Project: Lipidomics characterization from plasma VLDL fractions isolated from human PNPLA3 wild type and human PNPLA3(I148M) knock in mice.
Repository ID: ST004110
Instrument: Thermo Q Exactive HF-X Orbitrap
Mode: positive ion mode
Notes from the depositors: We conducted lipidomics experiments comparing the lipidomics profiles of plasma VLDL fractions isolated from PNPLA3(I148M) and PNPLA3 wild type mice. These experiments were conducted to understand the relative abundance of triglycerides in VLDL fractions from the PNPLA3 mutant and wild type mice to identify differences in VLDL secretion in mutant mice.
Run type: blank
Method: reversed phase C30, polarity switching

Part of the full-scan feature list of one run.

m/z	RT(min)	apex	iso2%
211.1441	14.18	9.7e4	-
243.0193	14.18	7.7e4	-
576.5564	14.19	1.1e5	-
258.1561	14.21	1.2e5	-
476.3067	14.21	1.2e5	-
321.2642	14.21	1.0e5	-
311.1446	14.21	1.0e5	-
225.1604	14.21	8.6e4	-
330.0312	14.21	8.3e4	-
503.4933	14.21	7.9e4	-
437.1932	14.22	7.8e4	-
393.3342	14.24	9.3e4	-
281.2336	14.27	9.2e4	-
381.3404	14.28	1.0e5	-
381.1495	14.28	9.8e4	-
281.1596	14.28	9.4e4	-
253.1774	14.28	9.3e4	-
245.1608	14.28	7.8e4	-
256.1906	14.30	1.2e5	-
341.1570	14.30	9.7e4	-
261.1962	14.30	9.3e4	-
353.1932	14.30	9.0e4	-
204.1240	14.30	8.1e4	-
323.1454	14.31	1.2e5	-
219.0860	14.31	1.1e5	-
685.2043	14.31	8.8e4	-
263.1496	14.31	8.5e4	-
337.1379	14.31	8.0e4	-
537.3956	14.34	1.5e5	-
271.1764	14.34	1.1e5	-
341.2297	14.34	1.0e5	-
212.1758	14.34	9.6e4	-
292.0143	14.34	8.3e4	-
715.6678	14.34	8.2e4	-
318.3004	14.34	8.1e4	-
667.6627	14.36	8.8e4	-
282.1919	14.36	8.3e4	-
267.1440	14.36	8.1e4	-
546.2855	14.37	1.2e5	-
340.3323	14.37	1.0e5	-
207.1493	14.37	9.0e4	-
341.1118	14.37	8.8e4	-
201.1234	14.37	8.7e4	-
249.1462	14.39	8.6e4	-
559.5181	14.40	1.8e5	-
343.2457	14.40	1.0e5	-
747.5664	14.40	9.9e4	-
331.2090	14.40	9.4e4	-
313.9962	14.40	9.3e4	-
381.3404	14.40	8.6e4	-
354.2852	14.40	8.4e4	-
378.3211	14.42	1.4e5	-
309.1672	14.42	1.2e5	-
266.1476	14.42	9.5e4	-
414.2698	14.42	9.2e4	-
475.4628	14.42	8.5e4	-
227.2117	14.43	1.0e5	-
393.3340	14.46	1.3e5	-
278.1601	14.46	9.2e4	-
219.1240	14.46	8.8e4	-
747.5246	14.47	9.1e4	-
215.1387	14.47	7.9e4	-
339.0516	14.49	1.1e5	-
409.2548	14.49	9.0e4	-
764.6404	14.50	1.1e5	-
208.1332	14.50	8.9e4	-
291.2536	14.52	1.4e5	-
307.2490	14.52	1.3e5	-
266.2226	14.52	1.1e5	-
1096.9712	14.53	1.9e5	-
246.2140	14.53	1.7e5	-
246.2220	14.53	1.4e5	-
1098.9742	14.53	1.4e5	-
1053.9263	14.53	1.4e5	-
1085.9613	14.53	1.3e5	-
251.4589	14.53	1.2e5	-
595.5235	14.53	1.2e5	-
372.2802	14.53	1.2e5	-
245.9712	14.55	1.6e5	-
224.8716	14.55	1.5e5	-
275.1170	14.55	1.1e5	-
256.1907	14.55	1.0e5	-
270.1559	14.55	1.0e5	-
251.7097	14.55	9.4e4	-
726.4621	14.55	8.4e4	-
1051.9718	14.56	1.9e5	-
309.1305	14.56	1.4e5	-
1008.9490	14.56	1.3e5	-
430.3643	14.56	1.1e5	-
961.8918	14.58	1.5e5	-
1022.9615	14.58	1.3e5	-
321.2398	14.58	1.0e5	-
725.6886	14.58	9.3e4	-
275.2774	14.59	1.1e5	-
263.1865	14.59	1.1e5	-
276.1566	14.59	9.3e4	-
665.6001	14.61	1.4e5	-
216.1456	14.62	1.3e5	-
323.1455	14.62	1.2e5	-
339.0515	14.62	9.6e4	-
267.1929	14.64	1.4e5	-
496.3849	14.64	1.3e5	-
679.6349	14.64	1.1e5	-
476.3069	14.64	1.1e5	-
321.2643	14.64	1.1e5	-
364.3056	14.64	1.0e5	-
551.2410	14.64	9.3e4	-
665.4607	14.64	8.8e4	-
327.2018	14.64	8.8e4	-
227.2117	14.66	9.7e4	-
277.2019	14.68	1.3e5	-
372.2802	14.68	1.1e5	-
258.1560	14.68	9.3e4	-
281.2335	14.68	9.3e4	-
452.3582	14.69	1.6e5	-
487.3608	14.69	1.2e5	-
204.1240	14.69	1.1e5	-
263.1494	14.69	9.4e4	-
240.1899	14.71	1.3e5	-
266.1474	14.71	1.3e5	-
245.1360	14.71	8.9e4	-
281.1721	14.72	1.7e5	-
565.4807	14.72	1.1e5	-
309.1674	14.72	1.1e5	-
239.0801	14.72	1.0e5	-
248.1505	14.72	9.2e4	-
287.1828	14.72	8.7e4	-
349.2346	14.72	8.4e4	-
392.2879	14.74	1.0e5	-
321.2035	14.74	1.0e5	-
293.2088	14.74	9.1e4	-
218.1080	14.74	8.0e4	-
225.1960	14.74	7.6e4	-
256.0869	14.75	1.5e5	-
295.2128	14.75	1.3e5	-
405.1256	14.75	1.0e5	-
207.1492	14.75	1.0e5	-
494.4763	14.75	9.0e4	-
432.2385	14.75	8.2e4	-
625.5774	14.77	1.6e5	-
265.0907	14.77	1.3e5	-
381.3404	14.77	1.2e5	-
279.1575	14.77	1.0e5	-
212.1757	14.77	9.5e4	-
250.1297	14.77	8.3e4	-
201.0083	14.77	7.7e4	-
311.1448	14.78	9.1e4	-
249.1462	14.80	1.1e5	-
409.3720	14.81	9.9e4	-
321.2399	14.81	9.3e4	-
243.0194	14.81	9.0e4	-
306.0312	14.83	8.2e4	-
665.6007	14.84	1.2e5	-
294.2277	14.84	1.0e5	-
265.1772	14.84	1.0e5	-
256.1906	14.86	1.1e5	-
335.2552	14.86	8.8e4	-
665.4608	14.87	9.8e4	-
245.1607	14.87	9.7e4	-
264.1812	14.87	9.4e4	-
305.0291	14.87	9.0e4	-
240.1705	14.89	1.4e5	-
392.2880	14.89	1.1e5	-
378.3212	14.89	1.1e5	-
231.1350	14.89	1.1e5	-
242.1611	14.89	1.0e5	-
344.0470	14.89	8.8e4	-
407.3348	14.89	8.7e4	-
337.1603	14.90	1.1e5	-
229.1046	14.92	1.3e5	-
271.1764	14.92	1.2e5	-
333.1525	14.92	8.4e4	-
645.4980	14.93	1.2e5	-
212.1757	14.93	1.1e5	-
368.3158	14.93	9.0e4	-
337.1979	14.93	9.0e4	-
551.2410	14.93	8.5e4	-
220.9346	14.94	1.6e5	-
356.9092	14.94	1.5e5	-
309.1671	14.96	1.1e5	-
341.2297	14.96	9.0e4	-
319.2241	14.96	8.5e4	-
532.5301	14.97	1.6e5	-
373.1833	14.97	9.2e4	-
744.5541	14.99	1.5e5	-
437.1931	15.02	9.1e4	-
720.6134	15.03	1.6e5	-
261.1962	15.03	1.1e5	-
267.1438	15.03	8.9e4	-
369.2609	15.03	8.4e4	-
249.1461	15.03	8.2e4	-
785.2330	15.05	2.1e5	78
248.0454	15.05	1.3e5	-
341.1570	15.05	9.7e4	-
248.1867	15.06	8.6e4	-
278.1601	15.06	8.2e4	-
238.1661	15.08	1.1e5	-
684.2034	15.08	1.0e5	-
275.2774	15.08	1.0e5	-
786.6860	15.08	9.8e4	-
321.2642	15.08	9.8e4	-
223.0700	15.08	9.7e4	-
668.6175	15.08	9.7e4	-
474.4883	15.08	9.5e4	-
263.1866	15.08	9.4e4	-
645.4983	15.08	8.9e4	-
370.3316	15.08	8.9e4	-
219.1239	15.09	1.0e5	-
307.1878	15.09	9.9e4	-
253.1773	15.09	9.0e4	-
204.1343	15.11	8.8e4	-
212.1757	15.12	1.1e5	-
325.2348	15.12	7.8e4	-
248.1504	15.12	7.8e4	-
430.3643	15.14	1.2e5	-
335.2553	15.14	9.8e4	-
261.2424	15.14	9.5e4	-
263.1495	15.14	9.1e4	-
257.1721	15.15	1.8e5	-
476.3068	15.15	1.2e5	-
665.6003	15.15	1.1e5	-
487.3608	15.15	1.1e5	-
246.1203	15.15	1.1e5	-
282.1174	15.15	1.0e5	-
432.2383	15.15	9.5e4	-
378.3209	15.15	9.3e4	-
364.3054	15.16	1.4e5	-
551.2408	15.16	1.1e5	-
327.2016	15.16	1.0e5	-
1021.8322	15.16	9.7e4	-
293.1968	15.16	9.5e4	-
365.1925	15.16	9.4e4	-
266.2226	15.16	7.6e4	-
353.2296	15.18	1.0e5	-
437.1932	15.18	1.0e5	-
744.6734	15.18	1.0e5	-
645.4980	15.19	9.3e4	-
226.1676	15.19	7.4e4	-
245.1719	15.21	2.0e5	-
405.1254	15.21	1.4e5	-
254.1692	15.21	9.7e4	-
409.3717	15.21	9.2e4	-
277.2019	15.22	1.2e5	-
271.1878	15.22	1.0e5	-
574.5411	15.22	9.9e4	-
629.5034	15.24	1.1e5	-
392.2877	15.24	1.1e5	-
331.2090	15.24	1.0e5	-
227.1391	15.24	8.3e4	-
340.3322	15.25	1.2e5	-
349.2344	15.25	1.2e5	-
313.2349	15.27	1.1e5	-
225.1961	15.27	8.3e4	-
414.2697	15.28	1.0e5	-
265.1773	15.28	9.9e4	-
353.1931	15.28	9.6e4	-
409.1981	15.28	9.4e4	-
337.1982	15.28	9.3e4	-
275.1467	15.30	9.6e4	-
253.1772	15.30	8.1e4	-
293.1967	15.30	7.8e4	-
251.1253	15.31	1.2e5	-
561.5721	15.31	1.1e5	-
343.2456	15.31	1.0e5	-
204.1343	15.31	7.8e4	-
279.1441	15.31	7.5e4	-
219.0859	15.34	1.4e5	-
668.6180	15.34	9.8e4	-
249.1556	15.34	9.5e4	-
266.1384	15.34	9.5e4	-
432.2384	15.34	9.2e4	-
210.0985	15.34	9.1e4	-
760.5789	15.36	9.8e4	-
267.1437	15.36	9.5e4	-
235.1182	15.36	9.3e4	-
679.6353	15.37	1.1e5	-
281.2335	15.37	9.4e4	-
264.1811	15.37	9.3e4	-
224.8714	15.37	9.1e4	-
503.4937	15.37	9.1e4	-
302.2336	15.39	1.0e5	-
246.1203	15.40	1.0e5	-
225.1603	15.40	9.9e4	-
240.1899	15.42	1.4e5	-
248.1867	15.42	9.8e4	-
207.1492	15.42	9.6e4	-
238.1661	15.42	9.3e4	-
337.1378	15.43	8.4e4	-
292.0143	15.44	1.0e5	-
1012.9101	15.44	9.1e4	-
645.4987	15.44	9.0e4	-
335.2553	15.46	1.1e5	-
281.1598	15.46	1.1e5	-
223.0699	15.46	1.0e5	-
248.1503	15.46	7.8e4	-
338.2174	15.47	1.4e5	-
229.1046	15.47	1.4e5	-
668.6188	15.47	9.3e4	-
369.2612	15.47	8.7e4	-
249.1462	15.49	1.1e5	-
271.1764	15.49	1.0e5	-
201.1233	15.49	1.0e5	-
212.1757	15.50	9.5e4	-
261.2423	15.50	8.8e4	-
550.5392	15.52	1.5e5	-
413.3237	15.52	1.2e5	-
254.1692	15.52	1.1e5	-
319.2242	15.52	9.1e4	-
219.1239	15.52	8.5e4	-
211.1440	15.53	9.7e4	-
327.2016	15.53	9.4e4	-
311.1446	15.55	1.1e5	-
381.1493	15.55	9.8e4	-
605.5986	15.56	1.3e5	-
282.1175	15.56	1.1e5	-
302.3053	15.56	1.1e5	-
321.2398	15.58	1.1e5	-
275.2774	15.58	1.0e5	-
354.2851	15.58	9.4e4	-
263.1494	15.58	9.0e4	-
521.4544	15.59	1.3e5	-
309.1305	15.61	1.2e5	-
668.6173	15.61	1.1e5	-
212.1394	15.61	1.1e5	-
487.3609	15.61	1.1e5	-
305.1573	15.61	1.0e5	-
353.1932	15.61	9.3e4	-
372.2800	15.62	1.4e5	-
551.2407	15.62	1.2e5	-
740.5795	15.62	1.2e5	-
271.1878	15.62	1.1e5	-
667.6629	15.62	7.9e4	-
215.1754	15.64	1.2e5	-
341.2299	15.64	1.1e5	-
378.3211	15.64	1.1e5	-
596.5982	15.64	1.0e5	-
294.2277	15.64	1.0e5	-
331.2091	15.64	1.0e5	-
337.1980	15.64	1.0e5	-
684.2041	15.64	9.9e4	-
540.4110	15.64	9.7e4	-
291.1562	15.64	9.4e4	-
245.1607	15.64	8.7e4	-
282.1174	15.65	1.1e5	-
747.5664	15.65	1.0e5	-
595.5232	15.65	9.1e4	-
273.1560	15.65	8.2e4	-
337.1603	15.67	1.1e5	-
714.6592	15.67	1.1e5	-
365.1924	15.67	9.3e4	-
432.2383	15.67	8.6e4	-
499.4044	15.67	7.4e4	-
1033.8889	15.68	1.5e5	-
723.5148	15.68	1.0e5	-
353.2296	15.70	1.2e5	-
243.0193	15.70	1.1e5	-
242.1610	15.70	1.0e5	-
428.3886	15.71	1.3e5	-
281.1597	15.72	1.0e5	-
281.2334	15.72	9.1e4	-
494.4762	15.72	8.7e4	-
246.1203	15.74	1.1e5	-
591.5652	15.74	9.8e4	-
263.1865	15.75	1.4e5	-
760.5796	15.75	1.1e5	-
320.2557	15.75	9.7e4	-
313.2346	15.75	9.0e4	-
296.1707	15.75	8.6e4	-
248.1867	15.77	1.0e5	-
247.1045	15.77	9.4e4	-
476.3068	15.78	1.4e5	-
219.0858	15.78	1.2e5	-
360.3238	15.78	9.3e4	-
240.1530	15.80	1.3e5	-
253.1774	15.80	9.0e4	-
251.1253	15.81	1.3e5	-
730.6605	15.81	1.3e5	-
1001.9056	15.81	1.0e5	-
335.2190	15.83	1.4e5	-
409.1980	15.83	9.1e4	-
327.2016	15.83	8.1e4	-
621.6298	15.84	2.2e5	-
407.3349	15.84	9.7e4	-
240.1705	15.86	1.4e5	-
341.1570	15.86	1.3e5	-
341.1115	15.86	1.0e5	-
265.1772	15.86	9.5e4	-
266.1383	15.86	9.5e4	-
770.6899	15.86	8.3e4	-
233.1535	15.87	1.1e5	-
437.1932	15.87	1.1e5	-
227.2117	15.87	1.1e5	-
349.2343	15.87	1.0e5	-
321.2037	15.87	1.0e5	-
689.6439	15.87	1.0e5	-
744.6733	15.87	9.8e4	-
294.2276	15.87	9.3e4	-
546.5460	15.87	9.1e4	-
238.1660	15.87	7.8e4	-
632.5826	15.89	1.7e5	-
